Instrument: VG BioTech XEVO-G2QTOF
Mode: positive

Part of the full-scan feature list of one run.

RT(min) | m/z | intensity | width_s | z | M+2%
6.80 | 141.982 | 1.6e2 | 3 | - | -
6.80 | 113.014 | 1.3e2 | 2 | - | -
6.81 | 481.224 | 4.3e2 | 5 | - | -
6.81 | 482.224 | 2.8e2 | 2 | - | -
6.81 | 537.202 | 1.8e2 | 2 | - | -
6.81 | 645.394 | 1.3e2 | 2 | - | -
6.81 | 171.137 | 1.3e2 | 2 | - | -
6.81 | 516.256 | 3.4e2 | 2 | 1 | -
6.82 | 169.975 | 2.1e2 | 4 | - | -
6.82 | 156.993 | 1.3e2 | 2 | - | -
6.82 | 441.297 | 3.5e2 | 2 | - | -
6.82 | 421.246 | 3.1e2 | 1 | - | -
6.83 | 566.228 | 2.3e2 | 2 | - | -
6.83 | 163.038 | 2.1e2 | 3 | - | -
6.83 | 439.251 | 1.7e2 | 3 | - | -
6.83 | 147.077 | 1.4e2 | 5 | - | -
6.83 | 199.167 | 1.3e2 | 3 | - | -
6.83 | 607.152 | 3.4e2 | 4 | - | -
6.83 | 130.007 | 2.8e2 | 2 | - | -
6.83 | 510.198 | 1.9e2 | 3 | - | -
6.83 | 128.952 | 1.8e2 | 4 | - | -
6.83 | 607.180 | 1.4e2 | 5 | - | -
6.84 | 393.240 | 4.0e2 | 5 | - | -
6.84 | 520.219 | 3.4e2 | 1 | - | -
6.84 | 403.226 | 2.3e2 | 5 | - | -
6.84 | 1082.623 | 1.5e2 | 4 | - | -
6.85 | 109.101 | 2.4e2 | 5 | - | -
6.85 | 587.218 | 2.0e2 | 4 | - | -
6.85 | 173.118 | 2.0e2 | 4 | - | -
6.85 | 185.155 | 1.7e2 | 5 | - | -
6.85 | 501.200 | 1.6e2 | 4 | - | -
6.85 | 614.255 | 2.3e2 | 4 | - | -
6.86 | 113.016 | 2.3e2 | 5 | - | -
6.86 | 1082.737 | 1.5e2 | 3 | - | -
6.89 | 169.088 | 2.6e2 | 7 | - | -
6.89 | 184.984 | 2.4e2 | 6 | - | -
6.89 | 491.173 | 1.5e2 | 3 | - | -
6.89 | 113.013 | 1.4e2 | 5 | - | -
6.90 | 163.035 | 2.0e2 | 8 | - | -
6.90 | 251.138 | 1.7e2 | 5 | - | -
6.90 | 449.105 | 1.4e2 | 6 | - | -
6.90 | 228.195 | 4.4e2 | 4 | - | -
6.90 | 504.291 | 2.5e2 | 4 | - | -
6.90 | 139.988 | 2.1e2 | 4 | - | -
6.90 | 301.179 | 2.0e2 | 3 | - | -
6.90 | 530.308 | 1.4e2 | 5 | - | -
6.90 | 112.519 | 2.0e2 | 3 | - | -
6.90 | 199.133 | 1.9e2 | 1 | - | -
6.90 | 184.990 | 1.5e2 | 4 | - | -
6.90 | 211.169 | 1.3e2 | 5 | - | -
6.91 | 630.275 | 5.0e2 | 2 | - | -
6.91 | 532.326 | 3.6e2 | 3 | - | -
6.91 | 672.355 | 3.8e2 | 2 | - | -
6.91 | 535.218 | 2.1e2 | 2 | - | -
6.91 | 223.981 | 1.6e2 | 3 | - | -
6.91 | 169.976 | 1.5e2 | 3 | - | -
6.91 | 147.118 | 1.5e2 | 1 | - | -
6.91 | 504.311 | 1.4e2 | 2 | - | -
6.91 | 406.290 | 1.3e2 | 2 | - | -
6.92 | 90.505 | 3.0e2 | 5 | - | -
6.92 | 469.267 | 2.8e2 | 1 | - | -
6.92 | 534.214 | 2.6e2 | 2 | - | -
6.92 | 534.234 | 2.5e2 | 2 | - | -
6.92 | 690.373 | 1.8e2 | 1 | - | -
6.92 | 442.296 | 1.8e2 | 2 | - | -
6.92 | 509.193 | 1.8e2 | 1 | - | -
6.92 | 283.171 | 1.5e2 | 3 | - | -
6.92 | 423.287 | 3.9e2 | 2 | 1 | -
6.92 | 181.122 | 3.8e2 | 4 | - | -
6.92 | 111.522 | 2.9e2 | 3 | - | -
6.92 | 469.251 | 2.5e2 | 2 | - | -
6.92 | 525.225 | 2.5e2 | 1 | - | -
6.92 | 169.083 | 2.1e2 | 2 | - | -
6.92 | 653.332 | 1.9e2 | 3 | - | -
6.92 | 186.982 | 1.6e2 | 6 | - | -
6.92 | 141.985 | 1.5e2 | 7 | - | -
6.92 | 149.929 | 2.6e2 | 2 | - | -
6.92 | 566.219 | 1.4e2 | 2 | - | -
6.92 | 102.013 | 1.3e2 | 11 | - | -
6.93 | 184.982 | 3.2e2 | 4 | - | -
6.93 | 167.139 | 1.5e2 | 2 | - | -
6.93 | 156.989 | 1.5e2 | 5 | - | -
6.93 | 182.961 | 1.3e2 | 4 | - | -
6.93 | 251.137 | 2.2e2 | 2 | - | -
6.93 | 183.139 | 1.5e2 | 3 | - | -
6.93 | 193.159 | 1.2e2 | 6 | - | -
6.93 | 128.949 | 1.2e2 | 6 | - | -
6.94 | 455.283 | 2.6e2 | 3 | 1 | -
6.94 | 142.123 | 1.7e2 | 4 | - | -
6.94 | 123.118 | 1.4e2 | 5 | - | -
6.94 | 130.005 | 2.3e2 | 2 | - | -
6.95 | 130.007 | 2.6e2 | 2 | - | -
6.95 | 147.931 | 1.9e2 | 8 | - | -
6.95 | 139.991 | 1.6e2 | 2 | - | -
6.95 | 223.992 | 1.6e2 | 1 | - | -
6.95 | 190.957 | 1.5e2 | 2 | - | -
6.95 | 439.249 | 1.3e2 | 3 | - | -
6.95 | 141.957 | 1.3e2 | 4 | - | -
6.95 | 90.509 | 3.0e2 | 2 | - | -
6.95 | 131.534 | 1.3e2 | 4 | - | -
6.96 | 102.034 | 1.7e2 | 4 | - | -
6.96 | 147.078 | 1.3e2 | 2 | - | -
6.96 | 128.952 | 2.7e2 | 1 | - | -
6.96 | 301.287 | 1.5e2 | 2 | - | -
6.96 | 109.100 | 1.3e2 | 1 | - | -
6.97 | 184.988 | 3.0e2 | 3 | - | -
6.97 | 223.986 | 2.2e2 | 1 | - | -
6.97 | 112.519 | 2.0e2 | 4 | - | -
6.97 | 449.105 | 1.7e2 | 2 | - | -
6.97 | 534.225 | 2.7e2 | 2 | - | -
6.97 | 186.957 | 1.9e2 | 5 | - | -
6.97 | 211.166 | 1.4e2 | 2 | - | -
6.98 | 163.038 | 2.8e2 | 6 | - | -
6.98 | 251.135 | 1.8e2 | 1 | - | -
6.98 | 183.135 | 1.7e2 | 1 | - | -
6.98 | 110.023 | 1.7e2 | 2 | - | -
6.98 | 171.150 | 1.6e2 | 2 | - | -
6.98 | 130.051 | 2.7e2 | 2 | - | -
6.98 | 648.217 | 1.9e2 | 3 | - | -
6.98 | 153.127 | 1.9e2 | 2 | - | -
6.98 | 111.519 | 1.6e2 | 2 | - | -
6.98 | 186.978 | 1.4e2 | 2 | - | -
6.99 | 130.048 | 2.8e2 | 6 | - | -
6.99 | 158.151 | 2.6e2 | 3 | - | -
6.99 | 113.018 | 2.1e2 | 2 | - | -
6.99 | 188.957 | 2.5e2 | 6 | - | -
6.99 | 199.169 | 1.7e2 | 4 | - | -
6.99 | 223.990 | 1.6e2 | 1 | - | -
7.00 | 130.008 | 3.2e2 | 1 | - | -
7.00 | 128.948 | 1.4e2 | 6 | - | -
7.00 | 182.982 | 1.4e2 | 2 | - | -
7.00 | 143.039 | 1.5e2 | 11 | - | -
7.00 | 89.506 | 1.3e2 | 6 | - | -
7.01 | 186.980 | 1.9e2 | 2 | - | -
7.01 | 171.988 | 1.8e2 | 1 | - | -
7.01 | 169.976 | 2.8e2 | 5 | - | -
7.01 | 251.138 | 2.2e2 | 8 | - | -
7.01 | 199.991 | 1.3e2 | 2 | - | -
7.01 | 185.153 | 1.9e2 | 4 | - | -
7.02 | 141.984 | 2.3e2 | 1 | - | -
7.02 | 223.063 | 2.2e2 | 3 | - | -
7.02 | 130.967 | 1.9e2 | 7 | - | -
7.03 | 130.051 | 2.5e2 | 1 | - | -
7.03 | 142.119 | 1.8e2 | 4 | - | -
7.03 | 154.990 | 1.4e2 | 4 | - | -
7.03 | 140.997 | 1.2e2 | 3 | - | -
7.03 | 539.277 | 2.8e2 | 3 | - | -
7.04 | 130.009 | 3.6e2 | 2 | - | -
7.04 | 171.137 | 1.8e2 | 2 | - | -
7.04 | 130.045 | 1.8e2 | 3 | - | -
7.04 | 147.931 | 1.5e2 | 5 | - | -
7.06 | 147.075 | 2.2e2 | 3 | - | -
7.06 | 130.970 | 1.5e2 | 4 | - | -
7.06 | 149.929 | 1.3e2 | 4 | - | -
7.06 | 156.990 | 1.3e2 | 4 | - | -
7.06 | 539.256 | 1.2e2 | 3 | - | -
7.07 | 540.267 | 1.5e2 | 2 | - | -
7.07 | 112.521 | 1.5e2 | 4 | - | -
7.07 | 140.993 | 1.3e2 | 3 | - | -
7.07 | 167.145 | 1.2e2 | 5 | - | -
7.07 | 324.218 | 1.3e2 | 3 | - | -
7.07 | 130.049 | 3.6e2 | 5 | - | -
7.07 | 527.201 | 1.4e2 | 5 | - | -
7.07 | 90.503 | 1.3e2 | 1 | - | -
7.08 | 139.986 | 2.7e2 | 4 | - | -
7.08 | 184.988 | 3.6e2 | 7 | - | -
7.08 | 186.955 | 2.3e2 | 1 | - | -
7.08 | 111.517 | 1.9e2 | 2 | - | -
7.08 | 449.105 | 1.6e2 | 4 | - | -
7.08 | 128.953 | 1.6e2 | 1 | - | -
7.08 | 130.963 | 1.4e2 | 2 | - | -
7.09 | 90.506 | 2.9e2 | 5 | - | -
7.09 | 156.994 | 1.7e2 | 1 | - | -
7.09 | 539.270 | 1.6e2 | 2 | - | -
7.09 | 195.994 | 1.4e2 | 2 | - | -
7.09 | 223.989 | 1.9e2 | 1 | - | -
7.09 | 186.985 | 1.4e2 | 1 | - | -
7.09 | 214.093 | 1.6e2 | 2 | - | -
7.10 | 102.034 | 1.8e2 | 3 | - | -
7.10 | 130.006 | 2.0e2 | 3 | - | -
7.10 | 550.220 | 1.4e2 | 2 | - | -
7.11 | 167.141 | 2.0e2 | 2 | - | -
7.12 | 112.520 | 2.6e2 | 1 | - | -
7.12 | 186.951 | 1.6e2 | 3 | - | -
7.13 | 185.152 | 1.8e2 | 3 | - | -
7.13 | 648.210 | 1.3e2 | 1 | - | -
7.13 | 110.022 | 2.8e2 | 2 | - | -
7.13 | 130.966 | 2.7e2 | 5 | - | -
7.13 | 549.212 | 2.3e2 | 3 | - | -
7.13 | 295.222 | 1.6e2 | 1 | - | -
7.13 | 293.210 | 1.3e2 | 3 | - | -
7.14 | 163.038 | 2.7e2 | 2 | - | -
7.15 | 541.203 | 3.2e2 | 2 | - | -
7.15 | 507.296 | 1.4e2 | 2 | - | -
7.15 | 481.223 | 2.8e2 | 3 | - | -
7.15 | 541.214 | 2.1e2 | 3 | 1 | -
7.15 | 110.020 | 3.8e2 | 4 | - | -
7.15 | 355.102 | 1.4e2 | 2 | - | -
7.16 | 184.985 | 3.3e2 | 7 | - | -
7.16 | 530.190 | 2.3e2 | 2 | - | -
7.16 | 111.518 | 1.4e2 | 2 | - | -
7.16 | 167.136 | 1.6e2 | 2 | - | -
7.16 | 185.158 | 1.4e2 | 3 | - | -
7.17 | 112.517 | 1.7e2 | 4 | - | -
7.17 | 182.985 | 1.5e2 | 3 | - | -
7.17 | 527.187 | 1.4e2 | 3 | - | -
7.17 | 185.151 | 1.6e2 | 2 | - | -
7.17 | 143.037 | 1.4e2 | 5 | - | -
7.18 | 163.041 | 2.7e2 | 3 | - | -
7.18 | 188.952 | 1.5e2 | 4 | - | -
7.18 | 148.059 | 1.4e2 | 2 | - | -
7.18 | 293.204 | 1.4e2 | 2 | - | -
7.18 | 153.128 | 1.3e2 | 4 | - | -
7.18 | 157.998 | 2.8e2 | 3 | - | -
7.18 | 128.950 | 2.1e2 | 4 | - | -
7.18 | 199.169 | 1.9e2 | 2 | - | -
7.18 | 295.226 | 1.7e2 | 2 | - | -
7.18 | 91.504 | 1.3e2 | 1 | - | -
7.19 | 529.190 | 4.1e2 | 6 | - | -
7.19 | 184.988 | 3.5e2 | 1 | - | -
7.19 | 113.014 | 2.2e2 | 2 | - | -
7.19 | 253.212 | 1.6e2 | 2 | - | -
7.19 | 130.053 | 1.5e2 | 3 | - | -
7.19 | 90.506 | 3.0e2 | 1 | - | -
7.19 | 142.122 | 2.2e2 | 4 | - | -
7.19 | 158.969 | 1.9e2 | 1 | - | -
7.20 | 167.145 | 1.6e2 | 5 | - | -
7.20 | 171.139 | 1.5e2 | 1 | - | -
7.20 | 130.048 | 3.0e2 | 3 | - | -
7.20 | 149.930 | 1.2e2 | 3 | - | -
7.21 | 184.982 | 3.3e2 | 6 | - | -
7.21 | 182.962 | 1.3e2 | 2 | - | -
7.21 | 102.034 | 1.9e2 | 1 | - | -
7.21 | 449.101 | 1.7e2 | 3 | - | -
7.21 | 182.959 | 1.6e2 | 3 | - | -
7.21 | 141.985 | 1.5e2 | 3 | - | -
7.21 | 102.012 | 1.4e2 | 7 | - | -
7.21 | 148.061 | 1.3e2 | 3 | - | -
7.24 | 530.326 | 1.4e2 | 6 | - | -
7.24 | 171.142 | 1.5e2 | 1 | - | -
7.24 | 143.034 | 1.5e2 | 3 | - | -
7.25 | 523.212 | 4.9e2 | 5 | - | -
7.25 | 449.230 | 2.1e2 | 4 | - | -
7.25 | 527.204 | 1.2e2 | 5 | - | -
7.26 | 468.259 | 2.9e2 | 5 | - | -
7.26 | 507.229 | 1.5e2 | 2 | - | -
7.27 | 523.228 | 2.2e2 | 2 | - | -
7.27 | 530.318 | 2.0e2 | 5 | 1 | -
7.27 | 185.156 | 1.8e2 | 2 | - | -
7.27 | 530.303 | 2.6e2 | 5 | - | -
7.28 | 113.016 | 1.8e2 | 11 | - | -
7.29 | 90.506 | 2.9e2 | 1 | - | -
7.29 | 156.988 | 1.9e2 | 3 | - | -
7.29 | 251.138 | 1.8e2 | 2 | - | -
7.29 | 186.956 | 2.4e2 | 1 | - | -
7.29 | 223.989 | 2.4e2 | 2 | - | -
7.29 | 186.983 | 2.0e2 | 3 | - | -
7.29 | 188.959 | 1.6e2 | 2 | - | -
7.29 | 204.139 | 1.6e2 | 2 | - | -
7.30 | 149.928 | 1.6e2 | 1 | - | -
7.30 | 112.522 | 1.3e2 | 3 | - | -
7.31 | 147.930 | 2.0e2 | 5 | - | -
7.31 | 228.267 | 1.7e2 | 1 | - | -
7.31 | 184.986 | 4.7e2 | 3 | - | -
7.31 | 142.126 | 1.9e2 | 1 | - | -
7.31 | 251.196 | 1.3e2 | 1 | - | -
7.32 | 188.962 | 1.3e2 | 1 | - | -
7.32 | 169.086 | 1.2e2 | 2 | - | -
7.32 | 130.007 | 3.6e2 | 3 | - | -
7.32 | 141.983 | 2.1e2 | 1 | - | -
7.32 | 509.179 | 1.6e2 | 1 | - | -
7.32 | 143.039 | 1.2e2 | 1 | - | -
7.33 | 443.314 | 1.2e2 | 2 | - | -
7.33 | 163.041 | 2.3e2 | 2 | - | -
7.33 | 139.993 | 1.7e2 | 2 | - | -
7.33 | 165.986 | 1.6e2 | 1 | - | -
7.33 | 223.990 | 1.5e2 | 3 | - | -
7.34 | 186.954 | 2.0e2 | 4 | - | -
7.34 | 91.506 | 1.7e2 | 2 | - | -
7.34 | 544.284 | 1.5e2 | 1 | - | -
7.34 | 197.156 | 1.3e2 | 3 | - | -
7.35 | 537.199 | 2.0e2 | 3 | - | -
7.35 | 251.140 | 1.9e2 | 4 | - | -
7.35 | 112.517 | 1.9e2 | 2 | - | -
7.35 | 163.146 | 1.3e2 | 2 | - | -
7.35 | 355.107 | 1.7e2 | 1 | - | -
7.35 | 634.303 | 1.3e2 | 1 | - | -
7.35 | 230.249 | 3.2e2 | 2 | - | -
7.35 | 153.127 | 2.2e2 | 2 | - | -
7.37 | 253.211 | 1.5e2 | 4 | - | -
7.37 | 130.047 | 3.4e2 | 4 | - | -
7.37 | 111.521 | 3.0e2 | 6 | - | -
7.37 | 171.142 | 2.0e2 | 3 | - | -
7.37 | 634.311 | 2.9e2 | 3 | - | -
7.37 | 90.503 | 2.6e2 | 4 | - | -
7.37 | 147.078 | 2.2e2 | 5 | - | -
7.37 | 153.132 | 2.2e2 | 4 | - | -
7.37 | 691.365 | 1.8e2 | 3 | - | -
7.38 | 188.962 | 1.7e2 | 4 | - | -
7.38 | 634.287 | 1.4e2 | 5 | - | -
7.38 | 635.300 | 2.0e2 | 3 | - | -
7.38 | 128.950 | 1.6e2 | 3 | - | -
7.38 | 186.978 | 1.5e2 | 2 | - | -
7.41 | 90.507 | 3.9e2 | 6 | - | -
7.41 | 163.033 | 1.8e2 | 4 | - | -
7.41 | 143.041 | 1.7e2 | 3 | - | -
7.41 | 141.985 | 1.6e2 | 5 | - | -
7.42 | 184.985 | 4.5e2 | 6 | - | -
7.42 | 527.186 | 2.3e2 | 1 | - | -
7.42 | 156.992 | 2.1e2 | 1 | - | -
7.42 | 223.991 | 2.1e2 | 4 | - | -
7.42 | 251.135 | 1.7e2 | 6 | - | -
7.42 | 225.183 | 1.5e2 | 2 | - | -
7.42 | 182.960 | 1.3e2 | 4 | - | -
7.42 | 634.303 | 1.8e2 | 3 | - | -
7.42 | 510.276 | 1.6e2 | 1 | - | -
7.43 | 1119.865 | 1.6e2 | 1 | - | -
7.44 | 466.224 | 2.0e2 | 3 | - | -
7.44 | 199.170 | 1.7e2 | 1 | - | -
7.44 | 178.988 | 1.6e2 | 3 | - | -
7.44 | 1120.109 | 2.7e2 | 3 | - | -
7.44 | 510.287 | 1.5e2 | 1 | - | -
7.44 | 251.198 | 2.6e2 | 2 | - | -
7.44 | 184.990 | 2.6e2 | 2 | - | -
7.44 | 539.269 | 2.2e2 | 3 | - | -
7.44 | 147.930 | 2.1e2 | 2 | - | -
7.44 | 527.195 | 1.6e2 | 2 | - | -
7.44 | 169.976 | 1.6e2 | 2 | - | -
7.45 | 130.966 | 2.0e2 | 3 | - | -
7.45 | 648.210 | 1.5e2 | 4 | - | -
7.45 | 169.984 | 1.3e2 | 3 | - | -
7.46 | 512.311 | 2.6e2 | 2 | - | -
7.46 | 213.183 | 1.8e2 | 3 | - | -
7.47 | 449.245 | 3.4e2 | 1 | - | -
7.47 | 91.504 | 2.2e2 | 2 | - | -
7.47 | 89.506 | 1.2e2 | 6 | - | -
7.48 | 450.229 | 3.2e2 | 3 | - | -
7.48 | 505.204 | 1.8e2 | 2 | - | -
7.48 | 178.062 | 1.6e2 | 3 | - | -
7.48 | 1132.348 | 1.5e2 | 3 | - | -
7.50 | 163.040 | 3.0e2 | 6 | - | -
7.50 | 465.213 | 1.7e2 | 3 | - | -
7.50 | 188.956 | 1.6e2 | 1 | - | -
7.50 | 156.990 | 1.5e2 | 2 | - | -
7.50 | 513.303 | 1.2e2 | 3 | - | -
7.50 | 130.005 | 2.2e2 | 2 | - | -
7.50 | 223.986 | 2.1e2 | 1 | - | -
7.50 | 149.930 | 2.0e2 | 3 | - | -
7.50 | 186.984 | 1.8e2 | 2 | - | -
7.50 | 896.280 | 1.8e2 | 2 | - | -
7.50 | 130.965 | 1.7e2 | 3 | - | -
7.50 | 253.213 | 1.3e2 | 1 | - | -
7.51 | 293.209 | 1.6e2 | 2 | - | -
7.51 | 295.225 | 1.4e2 | 5 | - | -
7.51 | 195.992 | 1.5e2 | 2 | - | -
7.51 | 171.136 | 1.3e2 | 2 | - | -
7.52 | 512.300 | 2.4e2 | 2 | - | -
7.52 | 325.238 | 1.4e2 | 2 | - | -
7.52 | 176.092 | 1.3e2 | 2 | - | -
7.52 | 185.153 | 1.4e2 | 1 | - | -
7.54 | 295.229 | 1.6e2 | 2 | - | -
7.54 | 181.158 | 1.3e2 | 1 | - | -
7.54 | 131.534 | 1.8e2 | 2 | - | -
7.54 | 186.959 | 1.5e2 | 2 | - | -
7.54 | 186.978 | 2.5e2 | 2 | - | -
7.55 | 163.037 | 2.6e2 | 4 | - | -
7.55 | 182.962 | 1.5e2 | 3 | - | -
7.57 | 153.127 | 2.3e2 | 6 | - | -
7.57 | 171.140 | 1.8e2 | 4 | - | -
7.58 | 149.930 | 1.6e2 | 3 | - | -
7.58 | 130.049 | 3.3e2 | 4 | - | -
7.59 | 142.122 | 3.5e2 | 3 | - | -
7.59 | 139.986 | 3.3e2 | 4 | - | -
7.59 | 269.212 | 2.0e2 | 5 | - | -
7.59 | 251.138 | 2.0e2 | 3 | - | -
7.59 | 113.016 | 2.6e2 | 6 | - | -
7.59 | 149.934 | 1.6e2 | 1 | - | -
7.59 | 139.993 | 1.8e2 | 3 | - | -
7.59 | 186.956 | 1.4e2 | 5 | - | -
7.60 | 295.234 | 1.2e2 | 2 | - | -
7.60 | 158.964 | 2.9e2 | 2 | - | -
7.60 | 131.530 | 1.7e2 | 2 | - | -
7.61 | 90.507 | 3.7e2 | 1 | - | -
7.61 | 141.978 | 1.8e2 | 2 | - | -
7.61 | 112.519 | 1.4e2 | 4 | - | -
7.61 | 181.152 | 1.4e2 | 1 | - | -
7.61 | 188.953 | 1.3e2 | 3 | - | -
7.62 | 158.956 | 2.4e2 | 3 | - | -
7.62 | 163.041 | 2.3e2 | 2 | - | -
7.62 | 186.981 | 2.3e2 | 2 | - | -
7.62 | 223.987 | 1.8e2 | 6 | - | -
7.62 | 184.992 | 1.7e2 | 2 | - | -
7.63 | 130.005 | 1.9e2 | 2 | - | -
7.63 | 139.989 | 2.8e2 | 3 | - | -
7.63 | 148.060 | 1.2e2 | 4 | - | -
7.63 | 251.202 | 1.9e2 | 2 | - | -
7.63 | 156.992 | 1.5e2 | 4 | - | -
7.64 | 163.037 | 2.8e2 | 2 | - | -
7.64 | 142.119 | 2.0e2 | 1 | - | -
7.64 | 153.129 | 2.1e2 | 1 | - | -
